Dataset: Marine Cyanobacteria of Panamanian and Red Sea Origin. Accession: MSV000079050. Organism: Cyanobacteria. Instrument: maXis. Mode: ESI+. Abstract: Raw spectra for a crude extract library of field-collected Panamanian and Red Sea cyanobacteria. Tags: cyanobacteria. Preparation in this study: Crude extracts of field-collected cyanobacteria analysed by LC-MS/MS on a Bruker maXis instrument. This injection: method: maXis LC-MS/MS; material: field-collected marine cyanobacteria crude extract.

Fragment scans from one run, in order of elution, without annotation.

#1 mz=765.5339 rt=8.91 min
m/z (Th), INTENSITY
213.092, 6
342.183, 8
431.806, 6
435.766, 6
760.379, 6
761.586, 6
762.531, 11
763.322, 6
765.531, 100

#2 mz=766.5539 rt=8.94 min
m/z (Th), INTENSITY
204.095, 7
620.869, 8
764.439, 7
764.554, 7
766.550, 100

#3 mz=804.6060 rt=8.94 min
m/z (Th), INTENSITY
133.085, 27
145.100, 14
260.155, 15
263.054, 14
297.030, 11
335.188, 11
342.188, 15
376.268, 14
410.382, 13
473.324, 13
591.368, 10
804.606, 100

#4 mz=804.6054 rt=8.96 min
m/z (Th), INTENSITY
133.085, 48
167.079, 20
177.112, 39
355.281, 13
379.299, 21
501.074, 20
521.159, 20
591.363, 24
598.298, 23
802.583, 20
804.602, 100

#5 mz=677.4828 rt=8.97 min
m/z (Th), INTENSITY
137.058, 6
219.077, 8
307.191, 7
636.990, 9
637.999, 9
674.397, 6
675.402, 6
677.481, 100

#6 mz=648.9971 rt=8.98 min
m/z (Th), INTENSITY
260.076, 8
264.030, 9
430.024, 8
557.036, 10
593.003, 13
597.013, 9
609.032, 10
611.017, 9
612.015, 11
613.018, 12
646.006, 18
646.997, 100
647.438, 10
648.995, 67

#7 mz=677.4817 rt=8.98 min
m/z (Th), INTENSITY
109.099, 8
132.104, 6
155.074, 6
196.960, 6
235.136, 8
239.154, 6
271.249, 6
397.287, 6
469.751, 6
552.281, 7
605.090, 6
674.337, 8
674.376, 6
677.483, 100

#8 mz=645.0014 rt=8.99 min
m/z (Th), INTENSITY
227.064, 22
265.049, 19
279.224, 16
282.094, 18
318.102, 17
354.073, 16
557.027, 24
575.040, 17
609.030, 21
611.023, 34
612.014, 15
613.017, 18
643.475, 23
645.001, 100

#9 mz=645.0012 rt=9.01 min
m/z (Th), INTENSITY
179.078, 13
301.028, 13
356.069, 14
408.069, 19
460.239, 13
463.998, 16
499.983, 16
537.935, 14
593.012, 15
609.019, 23
611.024, 38
613.024, 15
626.988, 16
644.999, 100

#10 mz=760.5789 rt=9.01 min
m/z (Th), INTENSITY
133.087, 46
374.297, 31
546.169, 17
548.350, 19
757.419, 26
760.577, 100

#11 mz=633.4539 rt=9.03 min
m/z (Th), INTENSITY
117.068, 5
165.130, 9
191.186, 6
310.240, 6
368.241, 6
370.249, 5
428.027, 10
471.064, 8
490.333, 6
549.364, 6
597.002, 7
599.002, 5
630.987, 8
633.453, 100

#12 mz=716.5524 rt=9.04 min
m/z (Th), INTENSITY
133.083, 10
177.111, 8
181.040, 11
205.043, 13
239.150, 13
252.170, 12
303.206, 11
380.309, 12
459.260, 9
503.380, 11
525.290, 13
694.539, 8
714.476, 15
716.547, 100

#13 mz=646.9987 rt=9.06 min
m/z (Th), INTENSITY
390.049, 10
463.995, 7
497.975, 7
521.054, 8
557.034, 9
559.041, 9
575.041, 7
592.019, 8
609.021, 9
611.016, 21
613.011, 10
644.476, 9
644.999, 49
646.997, 100

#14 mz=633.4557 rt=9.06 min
m/z (Th), INTENSITY
126.053, 7
157.104, 8
165.125, 6
213.021, 10
265.054, 8
269.287, 6
385.263, 6
399.771, 6
401.096, 6
488.251, 6
508.923, 6
599.012, 6
613.479, 7
633.453, 100

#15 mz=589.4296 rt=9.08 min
m/z (Th), INTENSITY
285.094, 5
289.153, 6
393.927, 5
441.152, 5
445.308, 5
570.375, 3
576.532, 4
582.448, 5
587.338, 4
587.472, 7
589.430, 100

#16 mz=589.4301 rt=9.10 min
m/z (Th), INTENSITY
290.081, 5
313.150, 3
427.361, 3
459.229, 4
528.322, 5
528.357, 5
534.340, 5
589.428, 100

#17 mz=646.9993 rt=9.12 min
m/z (Th), INTENSITY
390.044, 11
392.040, 11
433.442, 14
451.447, 11
483.091, 12
487.468, 31
488.480, 23
521.055, 13
557.031, 13
593.010, 10
609.021, 13
611.015, 32
645.000, 49
646.999, 100

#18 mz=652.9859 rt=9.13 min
m/z (Th), INTENSITY
415.425, 12
433.439, 10
451.444, 11
469.461, 10
470.462, 10
487.468, 10
488.475, 21
595.000, 13
615.018, 13
618.990, 12
648.993, 29
649.993, 31
650.992, 100
652.987, 48

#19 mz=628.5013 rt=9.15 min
m/z (Th), INTENSITY
135.120, 27
205.118, 28
283.175, 27
311.187, 29
371.225, 28
391.752, 28
415.251, 70
566.286, 44
611.474, 35
613.481, 38
614.474, 27
625.286, 27
626.306, 34
628.496, 100

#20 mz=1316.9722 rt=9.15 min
m/z (Th), INTENSITY
595.032, 20
597.018, 37
599.024, 26
633.003, 31
634.004, 20
634.999, 47
666.975, 28
668.980, 69
669.983, 32
670.978, 100
671.505, 22
671.977, 22
672.974, 41
674.970, 22

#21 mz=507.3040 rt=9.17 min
m/z (Th), INTENSITY
97.027, 14
98.034, 4
99.039, 5
143.106, 7
194.998, 13
196.004, 4
219.211, 8
237.012, 5
237.042, 5
237.219, 15
255.228, 10
473.434, 7
505.281, 5
507.302, 100

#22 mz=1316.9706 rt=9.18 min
m/z (Th), INTENSITY
597.027, 32
599.023, 24
601.024, 19
631.005, 22
633.005, 54
634.999, 50
666.983, 47
668.984, 100
669.493, 28
669.982, 21
670.976, 91
671.508, 28
671.975, 38
672.976, 48

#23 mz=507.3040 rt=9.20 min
m/z (Th), INTENSITY
97.026, 18
135.117, 6
149.134, 6
167.142, 7
194.999, 18
219.209, 16
237.013, 7
237.222, 26
255.232, 27
261.109, 6
473.433, 8
474.444, 6
505.300, 6
507.303, 100

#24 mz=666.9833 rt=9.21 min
m/z (Th), INTENSITY
335.259, 32
487.101, 100
489.087, 45
523.067, 60
525.068, 53
546.377, 41
567.313, 39
625.465, 39
630.997, 34
632.019, 41
633.005, 98
634.997, 49
651.284, 35
666.978, 66

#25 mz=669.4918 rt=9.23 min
m/z (Th), INTENSITY
344.234, 6
487.100, 12
489.094, 7
509.458, 12
523.066, 8
625.466, 7
626.470, 8
630.995, 7
633.005, 8
635.005, 9
667.379, 7
667.484, 8
667.557, 7
669.492, 100

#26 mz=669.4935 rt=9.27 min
m/z (Th), INTENSITY
337.266, 3
343.237, 3
432.360, 3
497.303, 3
507.442, 6
625.463, 15
626.470, 8
633.012, 3
634.998, 2
666.449, 3
667.377, 4
667.409, 2
667.494, 4
669.491, 100

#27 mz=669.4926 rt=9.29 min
m/z (Th), INTENSITY
223.130, 2
336.254, 2
337.262, 2
432.366, 2
461.265, 2
507.441, 3
625.461, 15
626.468, 6
627.470, 2
666.523, 2
667.402, 3
667.510, 2
667.566, 2
669.489, 100

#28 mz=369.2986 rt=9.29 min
m/z (Th), INTENSITY
131.084, 9
132.101, 11
135.127, 13
163.111, 6
285.014, 5
293.176, 10
329.193, 5
350.265, 8
367.278, 8
369.297, 100

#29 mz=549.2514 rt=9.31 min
m/z (Th), INTENSITY
293.177, 24
311.188, 43
312.192, 11
329.201, 16
330.203, 7
421.237, 8
462.208, 7
493.256, 9
521.253, 16
522.258, 10
533.277, 21
546.399, 7
547.406, 10
549.246, 100

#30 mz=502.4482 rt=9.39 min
m/z (Th), INTENSITY
131.075, 3
144.103, 6
149.067, 4
198.141, 3
236.144, 3
317.246, 4
343.244, 4
387.177, 4
413.205, 3
499.330, 3
500.348, 4
502.448, 100

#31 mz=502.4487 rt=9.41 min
m/z (Th), INTENSITY
120.080, 2
123.121, 4
131.071, 5
162.110, 3
195.003, 3
195.114, 3
236.155, 4
434.281, 3
500.331, 4
500.426, 4
502.446, 100

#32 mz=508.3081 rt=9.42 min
m/z (Th), INTENSITY
97.028, 45
164.989, 28
194.998, 82
219.001, 18
219.250, 18
237.008, 28
262.119, 17
293.188, 17
343.226, 25
361.233, 19
505.332, 19
506.306, 25
506.419, 18
508.304, 100

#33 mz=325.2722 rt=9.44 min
m/z (Th), INTENSITY
111.120, 7
135.115, 7
151.111, 12
158.122, 8
165.163, 9
179.145, 6
181.126, 7
277.215, 14
278.209, 5
282.282, 9
293.272, 5
305.200, 7
323.172, 8
325.270, 100

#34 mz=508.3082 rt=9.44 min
m/z (Th), INTENSITY
97.027, 51
130.168, 22
138.972, 31
151.082, 22
164.986, 26
195.000, 100
196.001, 20
211.160, 22
242.155, 20
341.170, 23
378.234, 20
402.755, 20
506.268, 24
508.306, 70

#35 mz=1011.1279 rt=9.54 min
m/z (Th), INTENSITY
78.060, 4
551.519, 3
582.394, 4
647.435, 4
663.389, 5
680.943, 5
681.412, 100
681.918, 27
682.301, 4
682.415, 49
682.906, 7
683.418, 15
683.936, 4

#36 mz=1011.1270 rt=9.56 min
m/z (Th), INTENSITY
349.270, 4
353.153, 6
631.894, 4
642.411, 4
659.432, 5
681.413, 100
681.914, 50
682.414, 51
682.906, 11
683.418, 13
683.502, 3

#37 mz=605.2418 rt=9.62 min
m/z (Th), INTENSITY
325.215, 12
485.193, 15
498.200, 17
499.209, 24
500.222, 31
501.225, 22
502.225, 11
518.223, 13
527.199, 17
529.221, 34
530.227, 18
603.225, 37
603.403, 25
605.236, 100

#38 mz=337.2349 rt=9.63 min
m/z (Th), INTENSITY
123.078, 8
131.000, 11
153.058, 11
164.987, 8
171.037, 8
181.083, 8
218.088, 8
241.057, 8
249.109, 8
294.197, 12
335.216, 11
335.250, 16
335.309, 8
337.235, 100

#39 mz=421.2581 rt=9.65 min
m/z (Th), INTENSITY
125.059, 2
151.028, 2
153.053, 6
154.063, 1
171.138, 22
172.138, 3
185.122, 2
214.013, 2
227.125, 2
309.131, 4
343.262, 1
385.252, 2
419.204, 2
421.256, 100

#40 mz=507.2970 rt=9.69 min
m/z (Th), INTENSITY
97.028, 18
104.970, 10
133.067, 11
151.074, 23
164.991, 13
178.985, 9
179.069, 20
194.998, 19
197.079, 20
223.148, 15
240.234, 10
504.334, 12
505.336, 10
507.298, 100

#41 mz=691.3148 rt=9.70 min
m/z (Th), INTENSITY
348.693, 7
360.180, 8
376.331, 9
401.304, 8
503.173, 7
529.435, 5
622.318, 8
683.293, 8
689.438, 9
689.535, 12
691.312, 100

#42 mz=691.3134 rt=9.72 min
m/z (Th), INTENSITY
166.886, 9
184.076, 6
193.101, 7
249.149, 7
335.222, 5
376.317, 9
380.321, 5
383.219, 7
570.406, 6
669.380, 8
688.448, 7
688.526, 5
689.428, 19
691.314, 100

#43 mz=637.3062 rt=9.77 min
m/z (Th), INTENSITY
151.112, 12
171.117, 12
183.114, 11
227.043, 12
321.235, 11
337.026, 40
339.049, 11
393.087, 27
469.117, 14
525.183, 19
581.242, 34
635.282, 21
635.432, 13
637.305, 100

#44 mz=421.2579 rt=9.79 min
m/z (Th), INTENSITY
55.075, 2
125.059, 5
135.044, 6
149.025, 2
153.054, 16
155.063, 2
171.065, 7
227.128, 2
249.109, 4
292.974, 2
309.128, 2
418.291, 2
419.297, 2
421.256, 100

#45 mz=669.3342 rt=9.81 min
m/z (Th), INTENSITY
175.010, 17
181.025, 89
189.031, 22
227.047, 20
245.096, 29
246.090, 13
283.110, 15
313.121, 48
314.127, 18
369.183, 100
501.139, 14
557.198, 18
613.272, 26
669.329, 97

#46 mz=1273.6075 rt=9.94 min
m/z (Th), INTENSITY
525.184, 5
581.243, 47
582.248, 19
583.253, 10
595.285, 6
635.280, 7
635.376, 7
636.398, 9
637.305, 100
638.307, 35
639.279, 37
640.288, 15
659.273, 6
1273.609, 26

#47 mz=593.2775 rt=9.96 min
m/z (Th), INTENSITY
313.272, 7
339.289, 8
447.215, 4
460.226, 5
461.230, 7
505.225, 6
531.236, 5
533.255, 23
534.252, 14
577.524, 5
590.362, 7
591.256, 16
591.363, 10
593.275, 100

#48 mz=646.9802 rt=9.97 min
m/z (Th), INTENSITY
156.094, 7
265.052, 7
282.112, 8
392.048, 9
426.022, 11
428.024, 9
471.063, 12
501.967, 12
507.038, 7
543.032, 8
611.007, 12
643.991, 10
644.980, 100
646.976, 68

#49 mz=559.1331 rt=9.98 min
m/z (Th), INTENSITY
223.060, 3
224.065, 3
225.058, 6
226.040, 4
281.214, 4
286.012, 4
287.009, 4
287.018, 4
355.069, 3
357.060, 7
372.104, 6
373.096, 7
551.874, 3
559.130, 100

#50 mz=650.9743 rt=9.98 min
m/z (Th), INTENSITY
392.039, 11
464.000, 6
466.002, 7
505.958, 8
547.003, 9
575.258, 8
610.998, 9
612.999, 9
635.286, 8
646.971, 10
647.981, 33
648.430, 7
648.974, 100
650.971, 41

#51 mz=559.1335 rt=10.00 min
m/z (Th), INTENSITY
223.064, 3
224.060, 4
225.054, 5
227.045, 3
286.012, 3
299.067, 3
357.065, 3
371.097, 3
372.103, 5
373.097, 12
374.096, 4
375.093, 3
557.361, 2
559.132, 100

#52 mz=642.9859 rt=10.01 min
m/z (Th), INTENSITY
265.052, 12
281.083, 11
301.027, 12
318.092, 15
390.047, 19
426.022, 15
427.021, 10
433.090, 9
462.003, 12
497.976, 9
499.975, 12
607.006, 11
608.999, 14
642.986, 100

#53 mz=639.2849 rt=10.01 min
m/z (Th), INTENSITY
255.035, 28
390.046, 38
426.018, 67
497.981, 47
538.260, 38
548.234, 38
552.278, 77
576.994, 28
577.981, 27
607.004, 43
612.986, 30
636.302, 31
637.301, 44
639.281, 100

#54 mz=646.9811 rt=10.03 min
m/z (Th), INTENSITY
156.093, 8
390.047, 12
392.046, 8
426.025, 11
428.021, 12
429.027, 10
430.019, 12
464.000, 13
499.976, 10
507.043, 9
543.017, 12
609.004, 10
644.981, 74
646.979, 100

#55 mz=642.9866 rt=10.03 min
m/z (Th), INTENSITY
265.055, 22
318.096, 12
390.048, 28
426.026, 23
427.030, 17
428.019, 22
462.002, 14
469.066, 11
533.960, 13
544.009, 15
578.988, 13
607.006, 15
609.004, 27
642.983, 100

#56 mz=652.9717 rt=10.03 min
m/z (Th), INTENSITY
392.048, 10
418.271, 9
473.068, 9
547.008, 9
577.026, 9
578.030, 9
583.984, 10
586.987, 8
648.980, 12
649.977, 38
650.974, 100
651.282, 38
651.446, 9
652.973, 22

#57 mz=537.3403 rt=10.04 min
m/z (Th), INTENSITY
223.064, 19
224.065, 19
225.045, 20
266.999, 23
285.010, 39
299.061, 38
300.064, 20
355.069, 59
356.068, 23
371.100, 100
372.102, 22
373.096, 16
417.376, 19
537.341, 30

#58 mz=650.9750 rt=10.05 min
m/z (Th), INTENSITY
354.064, 6
392.043, 8
465.009, 5
465.999, 5
501.971, 6
503.974, 7
509.043, 5
611.003, 12
613.001, 9
618.954, 6
646.975, 12
647.979, 28
648.974, 100
650.973, 35

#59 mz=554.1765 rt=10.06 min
m/z (Th), INTENSITY
207.034, 15
223.064, 45
224.063, 11
225.043, 27
267.001, 17
281.051, 18
285.011, 26
297.081, 11
299.063, 25
300.065, 11
355.068, 29
371.101, 100
372.102, 29
373.098, 19

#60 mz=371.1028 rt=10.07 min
m/z (Th), INTENSITY
265.023, 16
267.001, 38
267.997, 11
268.978, 27
281.053, 14
283.031, 15
285.010, 70
286.011, 20
299.062, 33
303.018, 13
355.071, 100
356.071, 45
357.067, 25
371.105, 14

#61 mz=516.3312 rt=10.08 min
m/z (Th), INTENSITY
149.045, 12
175.108, 16
202.122, 13
239.240, 13
257.247, 11
258.248, 8
266.142, 8
281.052, 9
282.052, 8
299.063, 37
300.055, 9
344.183, 11
503.104, 13
516.329, 100

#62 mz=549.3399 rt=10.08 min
m/z (Th), INTENSITY
119.083, 10
151.074, 10
223.064, 32
225.043, 34
266.999, 18
281.052, 12
285.008, 12
297.083, 12
299.063, 31
313.202, 11
355.069, 33
371.101, 72
546.368, 12
549.338, 100

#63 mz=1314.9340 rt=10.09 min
m/z (Th), INTENSITY
595.010, 21
597.007, 16
630.986, 37
631.990, 12
632.982, 29
633.985, 13
634.979, 17
664.964, 16
666.962, 62
667.968, 18
668.960, 100
669.960, 28
670.957, 54
672.955, 17

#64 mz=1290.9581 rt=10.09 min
m/z (Th), INTENSITY
607.010, 6
609.009, 16
610.005, 9
611.000, 15
616.976, 6
642.982, 23
643.988, 11
644.982, 100
645.985, 17
646.979, 96
647.979, 22
648.976, 60
649.977, 12
650.967, 8

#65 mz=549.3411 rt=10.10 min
m/z (Th), INTENSITY
223.065, 16
225.041, 12
281.054, 12
285.010, 8
299.065, 12
355.070, 12
371.101, 36
377.194, 10
437.207, 7
533.278, 10
534.282, 9
546.374, 8
547.400, 6
549.341, 100

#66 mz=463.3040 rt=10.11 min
m/z (Th), INTENSITY
145.100, 6
191.108, 5
203.185, 4
333.284, 4
351.178, 4
381.352, 6
399.368, 4
409.342, 6
427.358, 13
428.356, 7
445.368, 20
446.367, 4
461.356, 5
463.303, 100

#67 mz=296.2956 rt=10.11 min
m/z (Th), INTENSITY
95.084, 3
103.075, 5
111.119, 3
123.114, 4
137.130, 3
221.229, 3
225.046, 6
239.238, 27
257.248, 100
258.251, 15
275.257, 23
276.260, 5
283.030, 5
296.295, 44

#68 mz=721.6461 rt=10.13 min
m/z (Th), INTENSITY
117.073, 8
221.153, 9
236.150, 8
352.285, 6
368.273, 7
380.315, 48
381.316, 10
381.352, 7
382.314, 7
439.388, 14
718.449, 20
718.560, 7
719.455, 9
721.643, 100

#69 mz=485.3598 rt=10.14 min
m/z (Th), INTENSITY
95.087, 6
181.165, 6
243.024, 7
252.084, 6
337.724, 7
374.215, 7
437.392, 12
439.394, 9
482.423, 11
482.809, 6
483.338, 9
483.383, 10
483.420, 11
485.361, 100

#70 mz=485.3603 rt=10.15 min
m/z (Th), INTENSITY
149.020, 7
209.060, 7
234.145, 9
257.136, 8
275.248, 9
440.335, 8
469.419, 7
482.421, 27
483.305, 14
483.384, 13
485.356, 100

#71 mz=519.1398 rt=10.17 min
m/z (Th), INTENSITY
147.065, 16
149.044, 31
167.056, 18
281.051, 51
282.052, 19
299.062, 100
300.063, 27
301.059, 14
415.036, 30
416.039, 17
503.108, 19
504.107, 14
516.330, 50
517.334, 19

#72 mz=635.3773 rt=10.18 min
m/z (Th), INTENSITY
331.213, 12
403.220, 12
463.230, 21
500.217, 12
503.244, 19
504.247, 16
523.251, 14
548.239, 21
549.248, 12
569.444, 12
632.406, 35
633.416, 25
633.532, 13
635.375, 100

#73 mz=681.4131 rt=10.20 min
m/z (Th), INTENSITY
236.149, 13
418.281, 8
444.373, 6
460.359, 6
474.378, 13
603.376, 8
621.391, 12
677.571, 6
678.450, 5
678.573, 11
679.405, 7
679.445, 6
679.564, 8
681.410, 100

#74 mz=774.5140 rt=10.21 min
m/z (Th), INTENSITY
115.038, 6
247.241, 8
304.117, 6
313.271, 16
339.286, 9
406.328, 12
419.270, 9
430.297, 6
463.302, 7
497.306, 22
523.325, 8
701.505, 6
771.524, 7
774.510, 100

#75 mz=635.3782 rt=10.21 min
m/z (Th), INTENSITY
460.263, 12
463.228, 26
488.217, 10
499.210, 14
500.214, 26
501.226, 10
523.247, 11
548.241, 31
549.246, 10
572.387, 11
575.354, 13
632.409, 54
633.413, 35
635.373, 100

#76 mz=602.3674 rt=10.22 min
m/z (Th), INTENSITY
145.100, 10
181.125, 7
228.136, 12
246.149, 11
256.133, 11
274.145, 15
292.152, 10
430.219, 8
533.253, 11
569.970, 7
581.406, 7
599.409, 8
600.414, 11
602.368, 100

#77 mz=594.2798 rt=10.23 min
m/z (Th), INTENSITY
313.275, 17
339.289, 8
447.213, 8
460.227, 16
461.233, 15
462.239, 13
505.223, 8
533.256, 100
534.253, 27
535.261, 9
591.251, 34
591.328, 8
592.248, 10
594.278, 87

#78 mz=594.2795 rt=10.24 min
m/z (Th), INTENSITY
313.272, 13
339.287, 7
460.222, 8
461.231, 12
462.238, 5
505.226, 7
533.255, 100
534.257, 39
535.263, 5
565.274, 6
577.527, 6
591.248, 13
592.258, 6
594.280, 65

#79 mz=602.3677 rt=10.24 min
m/z (Th), INTENSITY
161.125, 8
209.133, 7
228.138, 10
246.147, 17
256.131, 8
274.141, 15
292.155, 8
326.223, 7
430.216, 10
508.352, 8
542.337, 8
543.351, 7
600.414, 18
602.365, 100

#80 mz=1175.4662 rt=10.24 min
m/z (Th), INTENSITY
516.326, 4
587.230, 94
588.233, 45
589.245, 100
590.249, 39
591.250, 16
1175.471, 3

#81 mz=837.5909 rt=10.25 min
m/z (Th), INTENSITY
151.092, 5
226.119, 3
252.277, 4
283.193, 3
339.226, 3
409.243, 4
481.294, 3
518.258, 4
521.183, 4
834.463, 4
835.531, 7
837.591, 100

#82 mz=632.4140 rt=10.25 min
m/z (Th), INTENSITY
251.089, 29
269.101, 26
403.205, 47
460.269, 37
463.230, 25
499.209, 18
500.223, 25
503.253, 18
515.327, 19
546.230, 25
629.406, 24
630.405, 33
630.520, 19
632.412, 100

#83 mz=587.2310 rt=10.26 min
m/z (Th), INTENSITY
455.221, 9
457.237, 10
482.209, 7
483.217, 13
484.222, 14
485.231, 8
499.209, 7
511.212, 15
512.217, 7
513.227, 13
527.207, 11
529.222, 7
543.241, 7
587.230, 100

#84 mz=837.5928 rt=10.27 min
m/z (Th), INTENSITY
97.107, 5
197.172, 5
505.318, 7
535.269, 6
668.315, 5
779.531, 7
816.562, 5
833.521, 5
833.639, 5
834.545, 5
834.592, 7
835.489, 5
835.567, 5
837.590, 100

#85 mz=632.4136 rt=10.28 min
m/z (Th), INTENSITY
269.103, 38
351.106, 28
460.272, 33
463.232, 59
497.195, 25
498.204, 68
501.223, 44
546.218, 31
547.224, 24
575.347, 31
593.945, 23
630.390, 38
630.522, 53
632.415, 100

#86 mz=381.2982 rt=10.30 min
m/z (Th), INTENSITY
116.070, 7
119.057, 5
157.015, 5
170.991, 7
172.095, 5
174.987, 7
198.992, 5
339.182, 13
340.180, 10
341.182, 6
357.189, 6
364.317, 5
379.179, 5
381.298, 100

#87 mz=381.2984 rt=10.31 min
m/z (Th), INTENSITY
130.997, 6
150.013, 6
152.997, 9
202.180, 7
213.167, 9
257.152, 6
337.160, 13
339.185, 9
340.182, 7
341.177, 7
358.191, 8
379.176, 7
379.434, 6
381.296, 100

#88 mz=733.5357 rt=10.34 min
m/z (Th), INTENSITY
145.103, 4
378.262, 15
380.316, 9
389.264, 3
500.393, 3
525.370, 3
645.504, 21
646.512, 8
658.536, 4
660.511, 8
661.519, 4
730.485, 6
731.484, 3
733.530, 100

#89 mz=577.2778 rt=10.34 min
m/z (Th), INTENSITY
223.143, 9
355.191, 12
356.195, 8
447.146, 9
501.392, 9
521.216, 19
521.392, 9
522.213, 9
574.343, 9
574.399, 8
575.351, 10
575.408, 16
575.472, 15
577.276, 100

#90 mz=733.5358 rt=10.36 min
m/z (Th), INTENSITY
121.100, 5
145.099, 7
236.150, 9
378.260, 17
380.315, 27
381.318, 7
439.388, 10
472.354, 7
500.391, 6
645.505, 22
646.508, 12
660.516, 19
731.480, 6
733.532, 100

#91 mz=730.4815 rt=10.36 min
m/z (Th), INTENSITY
159.117, 34
313.276, 28
375.294, 29
378.263, 37
380.310, 36
525.365, 48
645.501, 100
646.505, 29
660.533, 51
661.525, 32
672.432, 38
728.473, 31
728.638, 45
730.475, 76
